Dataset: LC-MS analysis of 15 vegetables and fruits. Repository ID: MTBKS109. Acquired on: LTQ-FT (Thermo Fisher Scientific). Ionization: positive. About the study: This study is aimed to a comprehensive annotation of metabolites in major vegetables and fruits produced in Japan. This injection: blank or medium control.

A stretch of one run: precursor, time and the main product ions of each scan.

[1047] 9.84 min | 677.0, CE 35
m/e = 199.0, 307.8, 373.1, 397.5, 606.1, 621.4, 631.5, 648.7, 658.4
I = 23, 43, 23, 35, 49, 24, 15, 20, 100

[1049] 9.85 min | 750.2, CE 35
m/e = 295.1, 512.2, 652.1, 708.8, 714.4, 732.5, 750.2
I = 31, 14, 17, 37, 75, 51, 100

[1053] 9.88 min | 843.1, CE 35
m/e = 452.6
I = 100

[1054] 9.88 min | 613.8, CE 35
m/e = 209.0, 218.8, 282.5, 305.4, 306.3, 307.4, 308.9, 316.2, 333.3, 349.5, 395.3, 415.4, 421.4, 455.0, 473.4, 484.2, 567.5, 571.8, 577.8, 604.1
I = 3, 3, 4, 10, 15, 100, 12, 7, 5, 12, 3, 2, 6, 10, 4, 4, 6, 8, 2, 11

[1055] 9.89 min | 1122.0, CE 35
m/e = 482.1, 555.1, 645.9, 666.3, 667.0, 757.7, 766.9, 777.5, 778.4, 779.4, 790.0, 858.0, 870.1, 875.9, 878.0, 878.9, 890.0, 891.0, 990.0, 990.9, 1101.4, 1121.9
I = 3, 2, 6, 11, 4, 2, 7, 6, 8, 8, 6, 7, 3, 7, 26, 5, 51, 11, 100, 19, 2, 50

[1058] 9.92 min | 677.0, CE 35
m/e = 501.3, 618.2, 619.5, 657.5, 672.8
I = 27, 21, 44, 18, 100

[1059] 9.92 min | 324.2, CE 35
m/e = 213.0, 268.2, 269.1, 306.9, 308.2
I = 2, 34, 100, 5, 2

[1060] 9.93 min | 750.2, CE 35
m/e = 341.2, 549.4, 704.5, 707.6
I = 56, 100, 31, 32

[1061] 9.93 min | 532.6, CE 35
m/e = 207.0, 280.4, 282.4, 283.2, 308.1, 309.4, 371.1, 378.3, 403.3, 420.0, 455.2, 488.3, 492.0, 493.1, 498.0, 510.8, 514.8, 515.8, 517.1, 521.4, 532.7
I = 2, 22, 100, 33, 10, 7, 10, 8, 2, 7, 4, 4, 8, 14, 3, 12, 34, 4, 3, 23, 20

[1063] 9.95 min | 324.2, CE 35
m/e = 213.0, 268.1, 269.1, 279.8, 306.9
I = 3, 32, 100, 2, 4

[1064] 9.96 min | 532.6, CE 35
m/e = 249.4, 282.4, 283.3, 294.5, 307.7, 320.7, 322.9, 346.2, 391.4, 403.2, 419.8, 447.5, 462.6, 477.8, 484.4, 486.8, 490.8, 491.5, 515.3, 524.1, 530.9, 532.7
I = 3, 100, 19, 8, 7, 2, 19, 4, 4, 5, 5, 2, 3, 7, 3, 5, 4, 7, 16, 2, 4, 18

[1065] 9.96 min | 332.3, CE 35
m/e = 106.9, 108.9, 176.8, 178.1, 192.2, 252.8, 256.2, 269.1, 272.2, 273.0, 276.5, 277.4, 286.1, 288.2, 289.3, 290.7, 296.3, 303.7, 313.8, 315.0, 330.5, 332.1
I = 7, 10, 6, 6, 12, 6, 13, 5, 6, 4, 8, 6, 5, 8, 6, 17, 6, 10, 100, 8, 5, 4

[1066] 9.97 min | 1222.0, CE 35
m/e = 625.8, 655.2, 666.0, 736.1, 753.8, 766.3, 778.0, 866.5, 878.1, 879.0, 890.0, 891.0, 971.4, 978.0, 979.0, 990.0, 991.2, 1070.0, 1089.9, 1090.9, 1222.0
I = 3, 3, 5, 3, 3, 14, 3, 3, 18, 7, 17, 2, 3, 25, 3, 39, 11, 4, 100, 25, 82

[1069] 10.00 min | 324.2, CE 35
m/e = 212.9, 268.1, 269.1, 306.8, 307.5
I = 2, 30, 100, 4, 2

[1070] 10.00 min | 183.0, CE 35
m/e = 141.8, 165.0
I = 100, 3

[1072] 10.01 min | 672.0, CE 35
m/e = 380.9, 388.3, 455.2, 503.0, 513.2, 531.3, 567.2, 581.9, 625.5, 635.5, 639.3, 653.1, 654.0, 654.6, 671.6
I = 31, 19, 16, 35, 100, 82, 16, 19, 31, 66, 26, 46, 62, 66, 49

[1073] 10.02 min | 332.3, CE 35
m/e = 138.0, 163.9, 205.9, 221.3, 234.0, 248.2, 248.9, 253.1, 255.5, 256.3, 260.2, 272.1, 288.2, 289.2, 290.6, 296.1, 302.8, 304.1, 313.7, 314.7, 316.7, 322.9
I = 3, 4, 4, 6, 3, 4, 5, 8, 10, 5, 4, 8, 10, 4, 12, 6, 3, 3, 100, 8, 3, 10

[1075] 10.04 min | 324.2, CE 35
m/e = 212.1, 268.1
I = 3, 100

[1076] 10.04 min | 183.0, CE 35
m/e = 104.9, 141.8, 165.0
I = 2, 100, 2

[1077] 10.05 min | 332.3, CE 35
m/e = 123.1, 141.0, 180.2, 191.1, 212.5, 220.1, 221.0, 228.4, 252.9, 255.8, 269.1, 288.2, 289.1, 290.8, 291.7, 296.8, 302.3, 305.2, 314.0, 315.3, 316.2, 328.0
I = 5, 4, 7, 4, 7, 3, 4, 9, 3, 13, 4, 11, 4, 16, 9, 8, 4, 6, 100, 8, 5, 6

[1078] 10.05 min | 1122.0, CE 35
m/e = 565.9, 646.1, 666.2, 667.0, 678.1, 758.0, 766.1, 778.0, 779.3, 786.1, 789.9, 858.1, 877.9, 879.0, 890.0, 891.0, 970.2, 990.0, 991.0, 1093.8, 1106.2, 1122.1
I = 4, 4, 10, 3, 3, 4, 8, 16, 2, 2, 3, 10, 29, 7, 39, 4, 2, 100, 29, 3, 3, 60

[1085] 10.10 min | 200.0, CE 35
m/e = 81.0, 158.9, 181.9
I = 3, 100, 13

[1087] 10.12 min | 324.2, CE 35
m/e = 212.1, 268.1
I = 4, 100

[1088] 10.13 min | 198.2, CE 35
m/e = 66.9, 68.8, 70.9, 72.0, 78.9, 80.8, 82.9, 85.8, 92.9, 95.0, 96.9, 99.9, 106.9, 109.0, 111.0, 113.9, 121.0, 125.0, 128.0, 156.0, 156.9, 180.0
I = 18, 68, 14, 20, 13, 53, 100, 22, 37, 38, 93, 49, 69, 16, 27, 34, 52, 15, 36, 21, 17, 33

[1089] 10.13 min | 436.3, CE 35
m/e = 133.0, 161.1, 198.9, 201.1, 209.3, 221.0, 238.9, 245.0, 253.1, 272.0, 279.0, 297.2, 308.4, 368.5, 374.1, 381.3, 391.2, 392.0, 395.3, 419.1, 419.8, 427.9
I = 6, 3, 4, 3, 4, 6, 7, 3, 3, 3, 3, 17, 3, 3, 6, 4, 25, 100, 9, 11, 10, 7

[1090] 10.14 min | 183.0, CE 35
m/e = 141.8, 165.0
I = 100, 3

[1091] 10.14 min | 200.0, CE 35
m/e = 95.0, 158.8, 181.9
I = 2, 100, 10

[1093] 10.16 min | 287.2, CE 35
m/e = 111.0, 125.0, 148.3, 149.0, 161.0, 163.1, 175.0, 177.1, 199.1, 213.2, 222.8, 224.9, 227.1, 231.2, 242.2, 243.3, 245.2, 246.0, 251.1, 259.1, 268.6, 269.2
I = 12, 10, 11, 18, 11, 11, 10, 20, 21, 11, 21, 29, 22, 16, 11, 10, 13, 13, 11, 19, 13, 100

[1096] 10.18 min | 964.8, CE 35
m/e = 624.6, 685.6, 884.7, 918.7, 929.2
I = 80, 100, 18, 68, 49

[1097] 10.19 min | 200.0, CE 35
m/e = 158.8, 182.0
I = 100, 15

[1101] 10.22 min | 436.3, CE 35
m/e = 130.1, 137.0, 221.2, 232.9, 239.2, 260.9, 297.1, 307.4, 319.0, 351.2, 353.4, 365.0, 366.7, 378.0, 391.4, 392.2, 395.8, 397.4, 418.8, 419.5
I = 2, 3, 3, 4, 7, 3, 5, 4, 8, 3, 3, 2, 3, 4, 55, 100, 9, 4, 7, 4

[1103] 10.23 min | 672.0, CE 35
m/e = 226.9, 309.2, 323.0, 351.1, 353.2, 381.0, 401.1, 415.6, 454.9, 508.1, 511.6, 513.4, 599.8, 626.8, 643.8, 653.5
I = 26, 35, 13, 28, 28, 13, 20, 100, 48, 62, 37, 25, 18, 85, 19, 63

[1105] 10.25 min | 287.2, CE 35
m/e = 123.0, 149.0, 151.1, 163.0, 175.1, 177.1, 187.2, 189.1, 199.1, 203.1, 213.1, 222.9, 225.0, 231.2, 241.1, 242.2, 243.1, 245.1, 251.1, 259.1, 269.1, 286.9
I = 9, 8, 4, 11, 6, 5, 5, 7, 4, 9, 8, 15, 13, 6, 13, 5, 5, 5, 10, 6, 100, 6

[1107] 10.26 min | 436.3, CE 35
m/e = 150.2, 175.1, 220.9, 239.0, 245.1, 279.2, 296.6, 297.3, 353.2, 391.2, 392.1, 396.0, 402.3, 408.7, 419.1, 419.9
I = 5, 3, 6, 6, 3, 10, 2, 3, 3, 27, 100, 4, 3, 6, 9, 8

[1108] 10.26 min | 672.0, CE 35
m/e = 263.3, 265.3, 273.1, 305.0, 308.8, 315.7, 351.4, 415.0, 455.0, 475.9, 513.1, 523.1, 585.5, 617.7, 625.8, 626.6, 643.5, 648.6, 655.1
I = 8, 8, 5, 13, 30, 25, 33, 11, 35, 35, 58, 23, 18, 12, 100, 19, 7, 8, 25

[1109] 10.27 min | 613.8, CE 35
m/e = 297.3, 305.2, 306.1, 307.4, 308.4, 349.3, 355.0, 358.2, 360.9, 396.7, 409.3, 415.2, 455.1, 473.1, 495.7, 497.9, 513.1, 519.9, 573.3, 590.4, 595.5, 605.4
I = 6, 20, 3, 100, 3, 7, 7, 7, 4, 11, 10, 26, 15, 13, 3, 16, 7, 9, 3, 11, 3, 4

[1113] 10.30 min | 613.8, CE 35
m/e = 179.1, 219.2, 280.7, 297.4, 298.2, 305.4, 307.2, 308.1, 403.5, 415.3, 473.3, 497.6, 592.7, 596.1, 600.3, 604.8, 613.6
I = 7, 10, 9, 7, 8, 13, 100, 18, 5, 43, 7, 4, 8, 38, 8, 14, 20

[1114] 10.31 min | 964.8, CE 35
m/e = 652.3, 682.6
I = 100, 99

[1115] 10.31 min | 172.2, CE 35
m/e = 115.8, 125.8, 130.9, 144.0, 148.6, 154.1, 155.0
I = 3, 3, 100, 3, 4, 19, 2

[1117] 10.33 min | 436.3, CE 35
m/e = 166.9, 391.0
I = 2, 100

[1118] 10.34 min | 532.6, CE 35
m/e = 182.3, 282.3, 283.3, 283.9, 315.4, 336.7, 341.3, 403.5, 473.0, 486.0, 487.4, 490.0, 504.2
I = 7, 100, 33, 4, 2, 5, 3, 2, 3, 17, 3, 4, 8

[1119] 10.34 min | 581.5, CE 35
m/e = 207.5, 232.8, 239.1, 344.9, 359.2, 370.9, 385.9, 413.3, 450.7, 535.2, 536.5, 551.8, 562.2, 563.2, 564.4, 565.2
I = 7, 23, 14, 20, 7, 18, 6, 10, 9, 8, 19, 42, 12, 100, 49, 43

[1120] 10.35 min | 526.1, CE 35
m/e = 176.9, 199.2, 221.0, 238.9, 265.2, 283.0, 286.9, 309.3, 310.2, 311.9, 327.2, 367.2, 385.4, 394.6, 397.5, 453.1, 479.4, 481.2, 484.9, 489.5, 507.8, 509.1
I = 28, 13, 33, 13, 24, 35, 43, 26, 19, 10, 70, 12, 100, 15, 19, 14, 8, 33, 8, 11, 11, 91

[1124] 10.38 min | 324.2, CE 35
m/e = 211.9, 213.1, 268.2, 269.1, 307.0, 308.3
I = 4, 2, 41, 100, 4, 3

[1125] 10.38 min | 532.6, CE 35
m/e = 263.9, 280.5, 282.3, 283.5, 310.7, 402.2, 430.5, 448.0, 458.8, 474.5, 486.2, 515.2
I = 5, 20, 100, 12, 8, 11, 3, 4, 3, 2, 4, 6

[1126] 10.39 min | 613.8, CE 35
m/e = 220.9, 299.1, 305.5, 307.4, 308.4, 332.9, 375.7, 415.2, 427.2, 431.3, 435.0, 455.2, 484.0, 552.7, 567.6, 575.8, 595.7, 613.9
I = 15, 10, 49, 98, 100, 12, 13, 29, 6, 14, 6, 22, 40, 34, 73, 7, 6, 33

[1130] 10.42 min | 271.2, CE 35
m/e = 134.9, 147.1, 149.0, 155.0, 161.1, 173.0, 175.2, 187.0, 188.8, 189.4, 197.1, 201.2, 211.0, 213.3, 215.2, 225.0, 227.1, 229.1, 230.0, 238.7, 242.9, 253.1
I = 15, 35, 13, 7, 17, 10, 20, 6, 7, 9, 12, 11, 19, 7, 16, 14, 7, 37, 15, 7, 16, 100

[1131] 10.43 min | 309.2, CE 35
m/e = 96.9, 111.0, 117.0, 135.1, 147.0, 169.1, 183.1, 211.0, 221.0, 223.6, 224.9, 235.1, 245.1, 249.0, 251.1, 253.1, 263.1, 267.8, 289.2, 291.0, 292.1, 294.0
I = 5, 9, 7, 6, 6, 6, 6, 6, 50, 8, 6, 6, 7, 5, 7, 7, 13, 23, 8, 100, 14, 5

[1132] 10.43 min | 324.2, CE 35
m/e = 213.0, 268.2, 269.2, 306.8, 308.4
I = 2, 31, 100, 3, 4

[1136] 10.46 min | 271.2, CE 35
m/e = 135.0, 145.0, 147.0, 149.1, 155.0, 158.2, 161.0, 170.9, 175.1, 187.1, 189.1, 191.2, 197.1, 201.2, 211.0, 215.1, 224.9, 229.1, 230.0, 235.3, 243.1, 253.1
I = 14, 10, 35, 8, 10, 10, 10, 12, 20, 16, 16, 8, 25, 11, 30, 31, 31, 41, 24, 9, 13, 100

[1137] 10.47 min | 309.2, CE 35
m/e = 110.9, 116.9, 121.0, 123.1, 147.0, 160.8, 161.9, 169.1, 175.3, 221.0, 223.9, 250.7, 253.1, 259.1, 263.7, 267.8, 281.4, 288.3, 290.7, 291.4, 297.1, 309.0
I = 32, 8, 9, 10, 7, 9, 7, 7, 7, 100, 12, 9, 13, 9, 9, 16, 8, 7, 92, 26, 7, 16

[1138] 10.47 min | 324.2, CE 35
m/e = 213.0, 268.1, 269.1, 307.1
I = 4, 35, 100, 3

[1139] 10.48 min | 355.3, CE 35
m/e = 112.0, 130.0, 145.1, 213.0, 218.9, 226.8, 235.1, 239.0, 240.7, 267.1, 268.0, 283.3, 285.0, 286.8, 308.9, 310.4, 314.0, 319.2, 327.3, 332.0, 337.1, 337.8
I = 6, 6, 10, 10, 35, 15, 8, 20, 8, 87, 6, 10, 7, 7, 51, 12, 100, 17, 32, 66, 95, 8

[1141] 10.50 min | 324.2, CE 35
m/e = 212.1, 268.1
I = 3, 100

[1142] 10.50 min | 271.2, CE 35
m/e = 109.2, 121.3, 135.0, 143.2, 145.1, 147.0, 161.1, 173.1, 175.0, 183.1, 196.9, 199.1, 201.2, 203.1, 211.1, 215.1, 224.9, 229.2, 235.2, 238.8, 243.1, 253.1
I = 3, 3, 6, 3, 5, 18, 5, 4, 12, 3, 3, 7, 4, 6, 9, 15, 13, 21, 5, 4, 19, 100

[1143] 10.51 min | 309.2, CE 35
m/e = 111.0, 116.9, 123.0, 139.2, 148.9, 154.9, 163.1, 169.0, 174.8, 207.0, 211.0, 221.1, 223.0, 224.3, 247.0, 252.6, 268.0, 277.1, 285.9, 290.9, 294.8, 309.4
I = 39, 15, 21, 12, 8, 10, 15, 12, 15, 12, 13, 76, 8, 9, 9, 22, 13, 13, 9, 100, 8, 12

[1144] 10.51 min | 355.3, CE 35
m/e = 159.9, 198.9, 218.9, 226.9, 228.9, 233.2, 239.2, 241.3, 256.7, 267.1, 269.8, 277.2, 282.3, 286.8, 296.0, 309.0, 310.1, 312.6, 313.8, 327.3, 332.0, 337.2
I = 6, 5, 42, 7, 5, 7, 11, 5, 8, 18, 6, 8, 6, 6, 10, 9, 5, 5, 100, 20, 38, 65

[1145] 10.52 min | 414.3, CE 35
m/e = 165.1, 170.9, 174.0, 178.3, 189.0, 189.8, 213.3, 226.9, 243.1, 256.4, 262.3, 286.3, 301.2, 302.1, 316.3, 367.9, 368.9, 373.2, 386.2, 390.9, 395.8, 396.4
I = 6, 9, 6, 4, 21, 6, 4, 15, 4, 10, 10, 13, 100, 96, 5, 8, 5, 9, 13, 7, 23, 23

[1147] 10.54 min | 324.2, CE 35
m/e = 212.0, 268.1
I = 4, 100

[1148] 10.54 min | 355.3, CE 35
m/e = 132.9, 144.9, 186.5, 208.9, 213.2, 215.2, 218.9, 226.9, 266.9, 282.4, 284.7, 287.2, 296.4, 308.9, 310.5, 313.9, 314.6, 323.0, 327.1, 332.0, 336.9, 338.5
I = 6, 12, 7, 11, 6, 7, 15, 20, 19, 6, 11, 7, 10, 58, 12, 100, 10, 12, 36, 19, 72, 7

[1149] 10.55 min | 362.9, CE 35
m/e = 159.0, 226.9
I = 5, 100

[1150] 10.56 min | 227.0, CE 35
m/e = 90.8, 158.8, 209.1
I = 9, 100, 3

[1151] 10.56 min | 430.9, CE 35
m/e = 227.0, 294.8, 362.8, 412.5, 413.4
I = 9, 15, 100, 4, 2
